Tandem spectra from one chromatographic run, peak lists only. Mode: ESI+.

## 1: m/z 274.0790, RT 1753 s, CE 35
[153.043,100], [154.120,86], [148.063,83], [147.080,59], [190.174,7], [232.059,7], [180.141,4]

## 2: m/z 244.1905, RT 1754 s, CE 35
[226.194,100]

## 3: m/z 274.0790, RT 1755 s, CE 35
[153.011,100], [148.128,91], [154.043,91], [147.074,70], [232.120,10], [190.014,8], [180.167,6], [178.981,4], [256.170,4]

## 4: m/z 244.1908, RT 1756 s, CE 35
[226.189,100], [201.987,5]

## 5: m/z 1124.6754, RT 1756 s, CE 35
[1066.648,100], [1065.809,29], [1106.545,28], [995.631,7], [1038.605,4]

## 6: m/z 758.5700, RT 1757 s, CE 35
[502.331,100], [478.452,98], [496.257,78], [573.324,43], [722.268,32], [519.333,28], [281.270,26], [327.148,24], [516.488,22], [637.790,22], [494.227,20], [617.461,18], [598.388,13], [682.700,13], [615.843,13], [221.055,9], [479.270,7], [575.458,7]

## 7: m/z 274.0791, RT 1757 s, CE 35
[153.034,100], [148.095,89], [154.103,85], [147.094,65], [232.158,8], [190.162,7], [180.065,4]

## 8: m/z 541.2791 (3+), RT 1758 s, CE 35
[736.479,100], [491.325,14], [509.640,8], [525.638,7]

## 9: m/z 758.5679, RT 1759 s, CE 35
[740.292,100], [502.500,95], [265.253,81], [553.484,72], [520.180,53], [624.592,38], [736.851,37], [298.800,36], [455.449,35], [573.711,28], [496.262,26], [478.205,25], [616.277,21], [281.105,20], [596.128,17], [266.949,17], [658.373,16], [737.958,16]

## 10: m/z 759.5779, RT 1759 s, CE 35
[740.947,100], [711.348,90], [607.416,60], [749.729,47], [565.430,37], [600.917,37], [583.944,31], [503.551,28], [280.893,27], [502.194,23], [520.479,21], [680.260,21], [705.392,21], [576.804,19], [587.382,19], [608.326,14], [496.266,12], [676.623,12]

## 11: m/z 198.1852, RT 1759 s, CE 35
[83.098,100], [95.094,54], [79.081,22], [125.168,18], [163.124,17], [156.206,9], [181.199,5], [138.120,4]

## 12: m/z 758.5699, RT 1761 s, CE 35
[502.235,100], [496.377,98], [478.401,56], [281.095,29], [595.908,23], [739.548,18], [730.946,17], [740.552,15], [677.192,14], [575.241,13], [585.263,12], [519.670,10], [432.194,7], [597.499,5], [428.392,4]

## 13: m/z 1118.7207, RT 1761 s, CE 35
[609.838,100], [882.883,98], [987.505,87], [1101.051,63]

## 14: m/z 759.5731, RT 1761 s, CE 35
[479.343,100], [502.102,72], [503.535,48], [547.577,43], [491.217,39], [701.177,38], [370.852,28], [430.048,24], [715.381,23], [496.235,23], [643.523,22], [678.440,19], [597.137,18], [741.726,16], [281.299,15], [270.053,14], [521.520,13], [624.313,11]

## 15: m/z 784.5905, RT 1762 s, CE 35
[502.213,100], [686.441,68], [386.334,65], [552.693,52], [744.068,49], [745.201,43], [770.147,40], [653.712,38], [477.253,35], [660.714,34], [767.246,26], [766.299,22], [504.442,19], [567.204,18], [725.045,12]

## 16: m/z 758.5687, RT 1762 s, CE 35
[496.293,100], [502.550,38], [478.432,33], [281.089,32], [501.545,27], [635.362,20], [415.351,17], [706.973,15], [691.864,12], [520.031,12], [434.303,11], [223.109,11], [740.337,11], [229.257,10], [341.068,9], [575.155,9], [427.276,9], [437.373,8]

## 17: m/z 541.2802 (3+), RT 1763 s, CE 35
[736.543,100], [491.355,14], [509.701,9], [525.810,5]

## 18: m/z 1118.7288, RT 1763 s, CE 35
[665.947,100], [1117.208,98], [675.584,73], [955.287,62], [1024.181,48], [877.653,20]

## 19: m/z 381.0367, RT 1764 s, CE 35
[313.001,100], [312.014,25]

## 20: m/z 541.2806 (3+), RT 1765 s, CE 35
[736.494,100], [491.341,12], [509.707,10], [525.546,7]

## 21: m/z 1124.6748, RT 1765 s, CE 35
[1066.611,100], [1065.605,41], [1106.596,26], [1105.595,8], [995.586,8], [1096.662,4]

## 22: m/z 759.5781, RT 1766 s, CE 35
[741.123,100], [503.419,94], [576.715,61], [502.286,56], [545.151,37], [700.998,32], [369.251,32], [316.951,21], [416.072,20], [478.201,20], [594.966,19], [677.324,17], [608.132,16], [479.423,15], [721.827,12], [645.302,11], [497.572,10], [587.254,9]

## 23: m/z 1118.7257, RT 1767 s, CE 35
[743.778,100], [578.735,86], [938.605,83], [568.901,77], [402.153,58], [1074.546,58], [682.546,57], [924.726,33]

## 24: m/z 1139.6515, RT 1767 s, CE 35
[1081.566,100], [1121.593,40]

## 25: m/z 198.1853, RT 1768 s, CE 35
[97.112,100], [83.115,96], [107.141,59], [93.108,52], [121.146,51], [95.133,49], [69.039,47], [111.150,46], [100.107,45], [125.120,24], [142.175,20], [163.112,16], [156.199,13], [139.185,13], [110.091,12], [124.165,10], [123.159,10], [181.220,9]

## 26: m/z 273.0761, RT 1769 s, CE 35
[153.105,100], [147.041,81], [189.206,6], [231.148,6], [179.136,5]

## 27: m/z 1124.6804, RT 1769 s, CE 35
[1066.621,100], [1065.649,32], [1106.606,26], [995.523,7], [1105.667,6]

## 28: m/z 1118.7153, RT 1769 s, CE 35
[1009.723,100], [681.197,53], [741.815,46], [1033.931,35], [774.713,29]

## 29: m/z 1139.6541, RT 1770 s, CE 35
[1081.548,100], [1121.606,39], [1010.625,4]

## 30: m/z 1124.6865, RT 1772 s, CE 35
[1066.561,100], [1065.583,28], [1106.639,24], [995.619,8], [1105.811,7], [1038.585,4]

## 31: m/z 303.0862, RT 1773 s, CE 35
[177.037,100], [153.087,56], [179.015,41], [145.059,13], [151.132,9], [285.180,5]

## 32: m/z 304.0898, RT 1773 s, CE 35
[178.066,100], [177.061,60], [153.016,47], [154.009,37], [180.112,32], [179.067,28], [146.035,11], [145.082,10], [152.171,9], [286.197,7], [151.085,6]

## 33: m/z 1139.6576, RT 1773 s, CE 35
[1081.509,100], [1121.543,34]

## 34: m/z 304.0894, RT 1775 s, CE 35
[178.122,100], [177.136,69], [153.078,47], [154.072,40], [180.064,33], [179.093,32], [146.105,12], [145.044,8], [286.209,7], [151.090,6]

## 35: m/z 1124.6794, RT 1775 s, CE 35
[1066.618,100], [1065.820,33], [1106.628,27], [995.685,9], [1105.718,5], [1038.682,5]

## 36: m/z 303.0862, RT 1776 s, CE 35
[177.152,100], [153.001,51], [179.094,42], [145.009,12], [151.147,10], [285.196,4]

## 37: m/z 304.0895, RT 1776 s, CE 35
[178.123,100], [177.118,57], [153.066,48], [154.051,38], [180.061,34], [179.078,26], [146.087,14], [145.023,9], [152.157,7], [151.084,7], [286.102,6]

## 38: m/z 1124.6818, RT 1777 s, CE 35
[1066.621,100], [1065.634,44], [1106.629,29], [1105.661,9], [995.656,8]

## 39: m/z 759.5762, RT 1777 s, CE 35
[728.709,100], [502.494,72], [503.559,62], [553.236,43], [496.391,42], [744.224,31], [741.375,27], [563.359,25], [275.212,23], [596.359,20], [365.277,19], [673.895,19], [533.415,15], [554.347,14], [606.427,14], [281.215,13], [456.838,12], [282.107,12]

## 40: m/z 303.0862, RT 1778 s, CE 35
[177.048,100], [153.076,49], [179.012,40], [145.131,13], [151.128,8], [285.206,4]

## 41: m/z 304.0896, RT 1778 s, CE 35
[178.068,100], [177.040,62], [153.010,45], [180.146,36], [154.102,34], [179.052,27], [146.054,11], [145.046,10], [152.182,9], [286.196,8], [151.111,8]

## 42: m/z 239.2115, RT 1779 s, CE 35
[221.271,100], [203.031,26], [211.126,22], [163.148,18], [218.809,16], [125.003,11], [179.119,8], [203.938,8], [230.964,8], [197.202,7], [197.899,6], [166.140,5], [144.978,5], [195.151,4], [205.175,4]

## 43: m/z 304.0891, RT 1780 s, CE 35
[178.140,100], [177.118,61], [153.080,51], [180.058,38], [154.138,36], [179.104,28], [146.025,11], [286.111,11], [145.051,10], [152.165,9], [262.050,6], [151.043,5]

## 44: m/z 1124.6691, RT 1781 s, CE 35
[1066.631,100], [1106.570,29], [1065.849,23], [995.583,10]

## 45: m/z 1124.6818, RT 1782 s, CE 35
[1066.617,100], [1106.521,33], [1065.833,24], [995.560,6]

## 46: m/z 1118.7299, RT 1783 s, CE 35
[504.286,100], [665.606,87], [1100.850,82], [739.802,72], [777.474,65], [714.708,65], [677.367,59], [1008.616,58], [748.437,28]

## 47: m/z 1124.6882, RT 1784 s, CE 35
[1066.629,100], [1106.512,28], [1065.724,15], [995.552,7]

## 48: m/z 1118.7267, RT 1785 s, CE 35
[987.632,100], [1003.843,51], [994.726,30], [1084.276,21], [905.889,10]

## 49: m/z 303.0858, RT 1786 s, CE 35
[177.156,100], [153.034,56], [179.110,45], [145.100,13], [151.149,9], [285.115,6]

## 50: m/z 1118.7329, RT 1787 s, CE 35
[1096.058,100], [991.378,54], [504.315,40], [942.573,36], [1100.481,35], [648.577,28], [1045.267,11], [948.536,10], [855.738,8]

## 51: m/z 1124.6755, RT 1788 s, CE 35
[1066.566,100], [1065.583,50], [1106.620,23], [1105.719,15], [995.640,6], [994.537,5], [1038.655,4]

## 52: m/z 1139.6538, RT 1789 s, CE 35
[1081.539,100], [1121.579,42]

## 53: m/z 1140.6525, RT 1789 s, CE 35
[1082.555,100], [1122.544,44], [1081.573,9], [1011.393,4]

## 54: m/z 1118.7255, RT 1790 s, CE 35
[1087.698,100]

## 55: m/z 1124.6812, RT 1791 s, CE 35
[1066.608,100], [1065.629,44], [1106.595,27], [1105.633,12], [995.675,6], [1038.613,5]

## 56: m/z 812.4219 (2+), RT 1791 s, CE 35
[737.963,100], [737.040,58], [680.591,41], [681.465,31], [789.338,28], [667.265,13], [1167.500,13], [794.754,13], [1166.549,12], [724.007,12], [1165.693,11], [1067.510,7], [1165.030,6], [1223.510,6], [1224.632,6], [666.261,5], [722.751,5], [802.862,4]

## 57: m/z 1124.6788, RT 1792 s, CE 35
[1066.615,100], [1106.506,28], [1065.707,18], [995.730,7]

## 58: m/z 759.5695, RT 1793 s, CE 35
[716.178,100], [497.375,43], [330.094,34], [415.862,24], [579.276,23], [722.966,18], [349.426,17], [608.849,15], [503.409,14], [478.514,13], [633.526,11], [629.330,11], [741.428,11], [429.836,10], [522.764,9], [734.970,8], [422.011,7], [576.372,7]

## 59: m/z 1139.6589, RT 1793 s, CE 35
[1081.557,100], [1121.540,37]

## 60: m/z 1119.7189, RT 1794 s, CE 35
[1089.727,100], [949.840,53], [609.273,28]

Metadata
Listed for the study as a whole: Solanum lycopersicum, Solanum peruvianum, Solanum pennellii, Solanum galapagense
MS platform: LTQ-FT (Thermo Fisher Scientific)
This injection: organism: Solanum galapagense; cultivar: LA1408; tissue: fruit
Title: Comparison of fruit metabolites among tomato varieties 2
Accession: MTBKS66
